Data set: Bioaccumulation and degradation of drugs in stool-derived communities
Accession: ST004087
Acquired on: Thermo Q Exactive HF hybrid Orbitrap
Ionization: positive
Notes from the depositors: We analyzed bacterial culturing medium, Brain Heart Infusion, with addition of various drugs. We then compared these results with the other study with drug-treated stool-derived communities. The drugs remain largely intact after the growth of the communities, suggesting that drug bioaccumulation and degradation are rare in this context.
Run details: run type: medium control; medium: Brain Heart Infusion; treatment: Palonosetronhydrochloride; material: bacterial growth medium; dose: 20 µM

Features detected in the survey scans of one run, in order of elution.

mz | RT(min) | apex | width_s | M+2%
252.1821 | 2.10 | 9.4e5 | 2 | -
143.1180 | 2.10 | 8.2e5 | 4 | -
337.2235 | 2.10 | 7.9e5 | 3 | -
643.3822 | 2.10 | 5.1e5 | 2 | -
304.2021 | 2.10 | 5.0e5 | 2 | -
539.2536 | 2.10 | 3.3e5 | 2 | -
241.1547 | 2.10 | 4.7e6 | 3 | -
388.2920 | 2.10 | 1.6e6 | 3 | -
215.1391 | 2.10 | 1.2e6 | 3 | -
159.1128 | 2.10 | 1.1e6 | 2 | -
176.1282 | 2.10 | 1.1e6 | 2 | -
147.0765 | 2.10 | 6.9e5 | 2 | -
218.1388 | 2.10 | 6.5e5 | 3 | -
226.1547 | 2.10 | 5.9e5 | 2 | -
154.0975 | 2.10 | 5.4e5 | 2 | -
280.1661 | 2.10 | 4.5e5 | 5 | -
132.1132 | 2.11 | 4.0e6 | 2 | -
485.3450 | 2.11 | 3.4e6 | 3 | -
231.1165 | 2.11 | 2.5e6 | 9 | -
564.3507 | 2.11 | 2.5e6 | 2 | -
234.1127 | 2.11 | 1.9e6 | 2 | -
199.1442 | 2.11 | 1.3e6 | 4 | -
213.0872 | 2.11 | 1.2e6 | 3 | -
739.4130 | 2.11 | 1.2e6 | 2 | -
82.0536 | 2.11 | 8.6e5 | 2 | -
205.0972 | 2.11 | 5.4e5 | 2 | -
215.0852 | 2.11 | 4.3e5 | 3 | -
269.0883 | 2.12 | 4.1e6 | 3 | -
110.0715 | 2.12 | 3.0e6 | 2 | -
503.1999 | 2.12 | 1.9e6 | 2 | -
256.2022 | 2.12 | 1.2e6 | 2 | -
576.3504 | 2.12 | 1.0e6 | 2 | -
449.2739 | 2.12 | 8.6e5 | 3 | -
465.2475 | 2.12 | 5.9e5 | 3 | -
204.1230 | 2.12 | 5.8e5 | 1 | -
134.1173 | 2.12 | 5.8e5 | 2 | -
459.2631 | 2.12 | 4.5e5 | 7 | -
327.1414 | 2.12 | 3.4e5 | 2 | -
407.2389 | 2.12 | 3.4e6 | 4 | -
257.1007 | 2.12 | 2.0e6 | 2 | -
562.3349 | 2.12 | 1.6e6 | 2 | -
443.2501 | 2.12 | 1.3e6 | 3 | -
271.1650 | 2.12 | 1.0e6 | 4 | -
207.1240 | 2.12 | 6.5e5 | 5 | -
234.1057 | 2.12 | 5.1e5 | 4 | -
81.0456 | 2.12 | 4.4e5 | 2 | -
217.1082 | 2.12 | 4.0e5 | 5 | -
82.0526 | 2.12 | 3.9e5 | 3 | -
69.7058 | 2.12 | 3.8e5 | 5 | -
238.1916 | 2.13 | 2.8e6 | 3 | -
287.1712 | 2.13 | 9.9e5 | 2 | -
150.0775 | 2.13 | 9.7e5 | 2 | -
673.3193 | 2.13 | 8.9e5 | 4 | -
247.1290 | 2.13 | 7.5e5 | 5 | -
314.1790 | 2.13 | 6.8e5 | 4 | -
185.0921 | 2.13 | 4.7e5 | 4 | -
156.8353 | 2.13 | 3.7e5 | 3 | -
302.5229 | 2.13 | 3.4e5 | 4 | -
357.2287 | 2.14 | 4.1e6 | 2 | -
169.0972 | 2.14 | 2.6e6 | 2 | -
649.3323 | 2.14 | 1.2e6 | 4 | -
350.2073 | 2.14 | 7.6e5 | 2 | -
69.7047 | 2.14 | 6.8e5 | 3 | -
447.2607 | 2.14 | 6.7e5 | 8 | -
282.1818 | 2.14 | 6.2e5 | 2 | -
233.1033 | 2.14 | 5.6e5 | 2 | -
226.1184 | 2.14 | 4.3e5 | 3 | -
324.1456 | 2.14 | 3.4e6 | 2 | -
195.1607 | 2.14 | 3.3e6 | 2 | -
83.0496 | 2.14 | 2.9e6 | 2 | -
224.1759 | 2.14 | 2.4e6 | 2 | -
344.1820 | 2.14 | 1.8e6 | 3 | -
207.1131 | 2.14 | 1.1e6 | 3 | -
790.4129 | 2.14 | 1.1e6 | 5 | -
694.4140 | 2.14 | 8.8e5 | 2 | -
386.2761 | 2.14 | 8.5e5 | 4 | -
67.5474 | 2.14 | 8.1e5 | 3 | -
544.3137 | 2.14 | 7.7e5 | 2 | -
364.2234 | 2.14 | 7.2e5 | 2 | -
431.2325 | 2.14 | 7.1e5 | 5 | -
273.1449 | 2.14 | 6.5e5 | 4 | -
271.1893 | 2.14 | 6.2e5 | 3 | -
67.5485 | 2.14 | 5.5e5 | 3 | -
266.1028 | 2.14 | 5.1e5 | 2 | -
98.0717 | 2.14 | 4.8e5 | 2 | -
665.3064 | 2.14 | 4.2e5 | 3 | -
297.1269 | 2.15 | 2.6e6 | 3 | -
183.1129 | 2.15 | 2.1e6 | 3 | -
528.2490 | 2.15 | 2.0e6 | 2 | -
754.4507 | 2.15 | 1.1e6 | 2 | -
214.1073 | 2.15 | 8.9e5 | 3 | -
680.3988 | 2.15 | 7.9e5 | 2 | -
118.0977 | 2.15 | 7.0e5 | 2 | -
176.0819 | 2.15 | 5.4e5 | 2 | -
275.1057 | 2.15 | 5.2e5 | 3 | -
314.1497 | 2.15 | 3.6e5 | 3 | -
294.1674 | 2.16 | 1.8e6 | 2 | -
242.1134 | 2.16 | 1.5e6 | 4 | -
202.1551 | 2.16 | 1.0e6 | 3 | -
413.2759 | 2.16 | 8.1e5 | 5 | -
217.1547 | 2.16 | 7.1e5 | 5 | -
346.1610 | 2.16 | 6.7e5 | 2 | -
273.2177 | 2.16 | 5.6e5 | 1 | -
253.1185 | 2.16 | 5.4e5 | 5 | -
271.1403 | 2.16 | 3.9e5 | 4 | -
512.3444 | 2.16 | 3.6e5 | 3 | -
293.1722 | 2.17 | 3.5e6 | 2 | -
257.1009 | 2.17 | 2.1e6 | 2 | -
76.0762 | 2.17 | 1.7e6 | 2 | -
235.0930 | 2.17 | 1.3e6 | 2 | -
335.0437 | 2.17 | 1.2e6 | 5 | -
117.1025 | 2.17 | 1.1e6 | 3 | -
273.0746 | 2.17 | 9.0e5 | 2 | -
550.3361 | 2.17 | 8.5e5 | 2 | -
479.2867 | 2.17 | 7.8e5 | 3 | -
673.4037 | 2.17 | 7.6e5 | 2 | -
120.0657 | 2.17 | 6.9e5 | 23 | -
223.1444 | 2.17 | 5.8e5 | 3 | -
546.3273 | 2.17 | 5.5e5 | 3 | -
266.1612 | 2.17 | 5.2e5 | 2 | -
313.1435 | 2.17 | 4.9e5 | 26 | -
507.2093 | 2.17 | 4.8e5 | 4 | -
725.3988 | 2.17 | 3.8e6 | 2 | -
229.1549 | 2.17 | 1.9e6 | 4 | -
173.1286 | 2.17 | 1.8e6 | 3 | -
235.1814 | 2.17 | 1.7e6 | 3 | -
657.3970 | 2.17 | 1.3e6 | 3 | -
549.3401 | 2.17 | 1.1e6 | 2 | -
126.0664 | 2.17 | 1.0e6 | 4 | -
513.2688 | 2.17 | 1.0e6 | 2 | -
374.2764 | 2.17 | 8.5e5 | 2 | -
235.0847 | 2.17 | 4.9e5 | 4 | -
224.1508 | 2.17 | 4.0e5 | 2 | -
524.3448 | 2.18 | 3.3e6 | 3 | -
386.1687 | 2.18 | 2.3e6 | 2 | -
631.3203 | 2.18 | 2.0e6 | 2 | -
581.3663 | 2.18 | 2.0e6 | 2 | -
399.2601 | 2.18 | 1.2e6 | 6 | -
422.2400 | 2.18 | 1.0e6 | 3 | -
433.2450 | 2.18 | 1.0e6 | 3 | -
158.0965 | 2.18 | 9.9e5 | 2 | -
253.1543 | 2.18 | 6.0e5 | 4 | -
149.0234 | 2.18 | 4.6e5 | 4 | -
445.3023 | 2.18 | 4.4e5 | 3 | -
122.8198 | 2.18 | 4.1e5 | 3 | -
425.2761 | 2.18 | 3.4e5 | 3 | -
221.1035 | 2.19 | 2.7e6 | 2 | -
282.1564 | 2.19 | 1.4e6 | 3 | -
315.1918 | 2.19 | 1.1e6 | 2 | -
602.3666 | 2.19 | 8.4e5 | 3 | -
732.4661 | 2.19 | 6.0e5 | 3 | -
220.1084 | 2.19 | 5.7e5 | 3 | -
243.1836 | 2.19 | 4.9e5 | 3 | -
401.2762 | 2.19 | 4.8e5 | 4 | -
170.0813 | 2.19 | 4.6e5 | 3 | -
616.3820 | 2.19 | 4.5e5 | 2 | -
60.5469 | 2.19 | 4.4e5 | 3 | -
393.2360 | 2.19 | 3.9e6 | 2 | -
276.1710 | 2.19 | 3.8e6 | 2 | -
207.0878 | 2.19 | 3.6e6 | 2 | -
360.1950 | 2.19 | 2.9e6 | 7 | -
638.3874 | 2.19 | 1.9e6 | 2 | -
326.1712 | 2.19 | 1.4e6 | 7 | -
305.1498 | 2.19 | 1.3e6 | 2 | -
259.1655 | 2.19 | 1.2e6 | 2 | -
225.1599 | 2.19 | 1.0e6 | 3 | -
321.1446 | 2.19 | 7.9e5 | 2 | -
241.1547 | 2.19 | 7.3e5 | 4 | -
399.2728 | 2.19 | 7.0e5 | 2 | -
196.1162 | 2.19 | 6.2e5 | 6 | -
317.1709 | 2.19 | 5.9e5 | 2 | -
228.0690 | 2.19 | 5.8e5 | 2 | -
477.2713 | 2.19 | 5.6e5 | 4 | -
349.1763 | 2.19 | 5.5e5 | 2 | -
436.2195 | 2.19 | 5.4e5 | 2 | -
289.2235 | 2.19 | 5.0e5 | 2 | -
181.0721 | 2.19 | 5.0e5 | 2 | -
60.5460 | 2.19 | 4.9e5 | 3 | -
414.1876 | 2.19 | 3.9e5 | 4 | -
115.0869 | 2.20 | 3.5e6 | 2 | -
303.1064 | 2.20 | 3.0e6 | 2 | -
185.1286 | 2.20 | 2.6e6 | 2 | -
376.1605 | 2.20 | 2.3e6 | 2 | -
258.1087 | 2.20 | 2.0e6 | 2 | -
153.0540 | 2.20 | 2.0e6 | 2 | -
548.2576 | 2.20 | 1.6e6 | 2 | -
461.3337 | 2.20 | 1.6e6 | 2 | -
378.1659 | 2.20 | 1.4e6 | 2 | -
210.1601 | 2.20 | 1.3e6 | 2 | -
181.0972 | 2.20 | 1.2e6 | 4 | -
428.2506 | 2.20 | 1.2e6 | 2 | -
346.2341 | 2.20 | 1.1e6 | 4 | -
351.2025 | 2.20 | 1.1e6 | 2 | -
355.1615 | 2.20 | 1.0e6 | 2 | -
302.1710 | 2.20 | 1.0e6 | 3 | -
441.2234 | 2.20 | 9.1e5 | 2 | -
185.0921 | 2.20 | 8.5e5 | 2 | -
358.2086 | 2.20 | 8.1e5 | 2 | -
441.2455 | 2.20 | 8.0e5 | 2 | -
99.3006 | 2.20 | 8.0e5 | 2 | -
414.2352 | 2.20 | 7.8e5 | 3 | -
618.3618 | 2.20 | 7.6e5 | 2 | -
170.0925 | 2.20 | 7.5e5 | 2 | -
150.0584 | 2.20 | 7.2e5 | 14 | -
259.1290 | 2.20 | 7.1e5 | 3 | -
519.2932 | 2.20 | 6.8e5 | 3 | -
210.1355 | 2.20 | 6.7e5 | 2 | -
419.1905 | 2.20 | 6.6e5 | 2 | -
350.2077 | 2.20 | 6.1e5 | 4 | -
240.1231 | 2.20 | 5.9e5 | 4 | -
379.1979 | 2.20 | 5.8e5 | 2 | -
442.2660 | 2.20 | 5.7e5 | 2 | -
339.1664 | 2.20 | 5.6e5 | 3 | -
99.3027 | 2.20 | 5.5e5 | 2 | -
172.9565 | 2.20 | 5.5e5 | 3 | -
228.1346 | 2.20 | 5.4e5 | 4 | -
62.0357 | 2.20 | 4.9e5 | 2 | -
264.2436 | 2.20 | 4.7e5 | 2 | -
588.3066 | 2.20 | 4.4e5 | 2 | -
298.1149 | 2.20 | 4.3e5 | 2 | -
394.1764 | 2.20 | 4.2e5 | 2 | -
286.1761 | 2.20 | 4.1e5 | 5 | -
243.1343 | 2.20 | 3.7e5 | 6 | -
282.1814 | 2.20 | 3.7e5 | 2 | -
253.1010 | 2.20 | 3.7e5 | 2 | -
332.1821 | 2.20 | 3.6e5 | 4 | -
251.1141 | 2.21 | 3.6e6 | 2 | -
604.3458 | 2.21 | 1.9e6 | 2 | -
239.1391 | 2.21 | 1.7e6 | 3 | -
271.1653 | 2.21 | 1.7e6 | 2 | -
240.1707 | 2.21 | 1.4e6 | 2 | -
225.0871 | 2.21 | 1.4e6 | 2 | -
236.1759 | 2.21 | 1.4e6 | 2 | -
209.1287 | 2.21 | 1.3e6 | 6 | -
335.1459 | 2.21 | 1.2e6 | 2 | -
268.1041 | 2.21 | 1.2e6 | 2 | -
547.2980 | 2.21 | 1.1e6 | 2 | -
88.0761 | 2.21 | 1.1e6 | 3 | -
140.0819 | 2.21 | 1.0e6 | 2 | -
182.0813 | 2.21 | 8.6e5 | 3 | -
258.1338 | 2.21 | 7.2e5 | 3 | -
232.1677 | 2.21 | 6.4e5 | 4 | -
135.0303 | 2.21 | 6.3e5 | 2 | -
236.0588 | 2.21 | 5.6e5 | 2 | -
720.3822 | 2.21 | 5.4e5 | 2 | -
145.1337 | 2.21 | 5.3e5 | 2 | -
250.1189 | 2.21 | 4.6e5 | 4 | -
415.2191 | 2.21 | 4.2e5 | 4 | -
478.2753 | 2.21 | 3.4e5 | 2 | -
404.1332 | 2.22 | 2.5e6 | 2 | -
689.4351 | 2.22 | 2.5e6 | 3 | 11
358.1430 | 2.22 | 2.4e6 | 3 | -
232.1292 | 2.22 | 5.7e5 | 3 | -
123.0555 | 2.22 | 4.5e5 | 3 | -
183.0765 | 2.22 | 4.4e5 | 2 | -
380.2183 | 2.22 | 3.9e5 | 4 | -
322.1397 | 2.22 | 3.8e5 | 2 | -
553.2987 | 2.22 | 3.6e5 | 5 | -
274.1400 | 2.22 | 3.6e5 | 2 | -
302.6764 | 2.22 | 3.4e5 | 2 | -
344.1817 | 2.22 | 3.1e6 | 2 | -
235.0748 | 2.22 | 1.9e6 | 3 | -
345.2212 | 2.22 | 1.8e6 | 2 | -
225.1235 | 2.22 | 1.4e6 | 3 | -
429.2348 | 2.22 | 9.5e5 | 2 | -
203.1294 | 2.22 | 9.3e5 | 2 | -
317.1821 | 2.22 | 9.1e5 | 3 | -
162.0762 | 2.22 | 8.4e5 | 4 | -
484.3131 | 2.22 | 8.0e5 | 2 | -
279.6681 | 2.22 | 6.0e5 | 3 | -
199.1079 | 2.22 | 5.6e5 | 5 | -
132.5722 | 2.22 | 4.1e5 | 2 | -
291.1340 | 2.22 | 4.1e5 | 2 | -
266.1137 | 2.22 | 3.6e5 | 3 | -
188.1395 | 2.22 | 3.6e5 | 2 | -
338.1824 | 2.23 | 2.1e6 | 3 | -
233.1034 | 2.23 | 2.1e6 | 2 | -
193.0972 | 2.23 | 6.6e5 | 2 | -
219.0977 | 2.23 | 5.2e5 | 4 | -
265.6526 | 2.23 | 4.7e5 | 2 | -
189.1235 | 2.23 | 3.5e5 | 5 | -
343.1879 | 2.24 | 3.5e6 | 2 | 13
419.2324 | 2.24 | 1.7e6 | 2 | -
474.2351 | 2.24 | 8.3e5 | 3 | -
228.1232 | 2.24 | 6.4e5 | 2 | -
171.1129 | 2.24 | 5.1e5 | 4 | -
272.1241 | 2.24 | 4.3e5 | 2 | -
288.1346 | 2.24 | 3.4e5 | 2 | -
711.0702 | 2.24 | 2.3e6 | 3 | -
709.0733 | 2.24 | 1.2e6 | 3 | -
279.0979 | 2.24 | 1.1e6 | 2 | -
329.1498 | 2.24 | 9.7e5 | 2 | -
719.0583 | 2.24 | 7.4e5 | 2 | -
226.1184 | 2.24 | 5.7e5 | 2 | -
338.0504 | 2.24 | 5.6e5 | 2 | -
136.0758 | 2.24 | 4.2e5 | 5 | -
653.3393 | 2.24 | 3.5e5 | 3 | -
444.0571 | 2.24 | 3.5e5 | 2 | -
63.5395 | 2.25 | 4.4e6 | 2 | -
713.0674 | 2.25 | 2.9e6 | 2 | 94
132.0657 | 2.25 | 2.2e6 | 3 | -
247.1079 | 2.25 | 2.2e6 | 2 | -
146.0812 | 2.25 | 1.2e6 | 4 | -
717.0615 | 2.25 | 1.2e6 | 2 | -
185.0557 | 2.25 | 8.5e5 | 2 | -
229.0833 | 2.25 | 6.5e5 | 2 | -
499.0572 | 2.25 | 5.5e5 | 2 | -
63.7901 | 2.25 | 5.2e5 | 2 | -
334.1398 | 2.25 | 4.6e5 | 2 | -
340.0475 | 2.25 | 4.4e5 | 2 | -
160.1081 | 2.26 | 2.9e6 | 2 | -
202.0824 | 2.26 | 2.4e6 | 2 | -
375.1913 | 2.26 | 1.3e6 | 2 | -
130.0500 | 2.26 | 8.8e5 | 4 | -
496.2763 | 2.26 | 4.6e5 | 2 | -
483.2874 | 2.26 | 4.5e5 | 4 | -
213.0870 | 2.26 | 3.6e5 | 2 | -
279.1375 | 2.26 | 4.6e6 | 2 | -
273.1919 | 2.26 | 2.4e6 | 2 | -
63.7905 | 2.26 | 1.4e6 | 2 | -
490.2764 | 2.26 | 1.3e6 | 4 | -
157.1085 | 2.26 | 1.2e6 | 3 | -
336.1920 | 2.26 | 1.1e6 | 3 | -
159.1241 | 2.26 | 1.1e6 | 2 | -
264.1455 | 2.26 | 8.2e5 | 4 | -
332.1277 | 2.26 | 7.2e5 | 2 | -
417.2166 | 2.26 | 7.0e5 | 6 | -
194.1290 | 2.26 | 6.9e5 | 2 | -
288.1558 | 2.26 | 6.9e5 | 3 | -
237.1347 | 2.26 | 5.2e5 | 1 | -
223.1076 | 2.26 | 4.7e5 | 2 | -
167.1179 | 2.26 | 4.2e5 | 2 | -
180.1018 | 2.26 | 3.3e5 | 2 | -
141.1023 | 2.27 | 4.3e6 | 2 | -
216.0980 | 2.27 | 3.4e6 | 3 | -
210.1006 | 2.27 | 2.1e6 | 2 | -
287.1716 | 2.27 | 1.8e6 | 2 | -
167.0815 | 2.27 | 1.2e6 | 2 | -
253.0300 | 2.27 | 9.2e5 | 2 | -
371.1927 | 2.27 | 8.8e5 | 2 | -
235.1439 | 2.27 | 8.2e5 | 2 | -
249.1235 | 2.27 | 6.1e5 | 2 | -
229.0642 | 2.28 | 4.6e6 | 2 | -
260.1430 | 2.28 | 3.2e6 | 2 | -
227.1391 | 2.28 | 3.0e6 | 3 | -
196.0968 | 2.28 | 1.8e6 | 2 | -
408.2239 | 2.28 | 1.7e6 | 2 | -
84.9117 | 2.28 | 1.4e6 | 3 | -
199.0716 | 2.28 | 1.2e6 | 3 | -
213.1598 | 2.28 | 5.7e5 | 3 | -
141.9586 | 2.28 | 4.5e5 | 2 | -
86.9090 | 2.28 | 4.5e5 | 2 | -
247.0593 | 2.28 | 4.8e6 | 2 | -
499.1990 | 2.28 | 4.5e6 | 2 | -
84.0812 | 2.28 | 2.8e6 | 2 | -
269.1262 | 2.28 | 1.9e6 | 2 | -
332.2182 | 2.28 | 1.8e6 | 8 | -
477.2376 | 2.28 | 1.6e6 | 3 | -
215.1392 | 2.28 | 1.2e6 | 2 | -
96.3098 | 2.28 | 1.1e6 | 2 | -
272.1608 | 2.28 | 9.7e5 | 3 | -
96.3117 | 2.28 | 7.8e5 | 2 | -
146.0601 | 2.29 | 4.4e6 | 2 | -
144.0810 | 2.29 | 4.0e6 | 2 | -
159.0919 | 2.29 | 2.6e6 | 2 | -
132.0810 | 2.29 | 2.0e6 | 2 | -
206.0947 | 2.29 | 2.0e6 | 2 | -
145.1084 | 2.29 | 1.9e6 | 2 | -
409.1875 | 2.29 | 1.3e6 | 2 | -
93.0702 | 2.29 | 1.3e6 | 2 | -
170.0601 | 2.29 | 1.1e6 | 2 | -
91.0546 | 2.29 | 3.4e6 | 2 | -
130.0651 | 2.29 | 2.7e6 | 2 | -
664.1914 | 2.29 | 2.5e6 | 1 | -
553.3348 | 2.29 | 2.4e6 | 5 | -
484.0443 | 2.29 | 2.3e6 | 2 | -
166.6872 | 2.29 | 2.3e6 | 2 | -
165.4887 | 2.29 | 2.2e6 | 2 | -
207.1130 | 2.29 | 1.6e6 | 2 | -
77.0394 | 2.29 | 1.4e6 | 2 | -
121.0780 | 2.29 | 1.3e6 | 2 | -
315.1817 | 2.29 | 1.3e6 | 2 | -
192.0958 | 2.29 | 1.2e6 | 2 | -
535.0890 | 2.29 | 7.6e5 | 2 | -
317.9282 | 2.29 | 7.5e5 | 2 | -
148.0759 | 2.29 | 7.0e5 | 2 | -
121.0651 | 2.29 | 6.8e5 | 2 | -
165.4844 | 2.29 | 6.0e5 | 2 | -
112.8960 | 2.30 | 4.0e6 | 3 | -
457.1966 | 2.30 | 2.3e6 | 2 | -
591.2900 | 2.30 | 1.7e6 | 3 | -
190.0862 | 2.30 | 1.4e6 | 2 | -
545.1179 | 2.30 | 1.4e6 | 2 | -
315.9307 | 2.30 | 1.4e6 | 2 | -
370.1740 | 2.30 | 9.8e5 | 6 | -
602.3659 | 2.30 | 8.6e5 | 2 | -
240.1455 | 2.30 | 7.7e5 | 2 | -
537.1549 | 2.30 | 6.7e5 | 2 | -
282.0488 | 2.31 | 3.2e6 | 3 | -
124.9228 | 2.31 | 2.3e6 | 2 | -
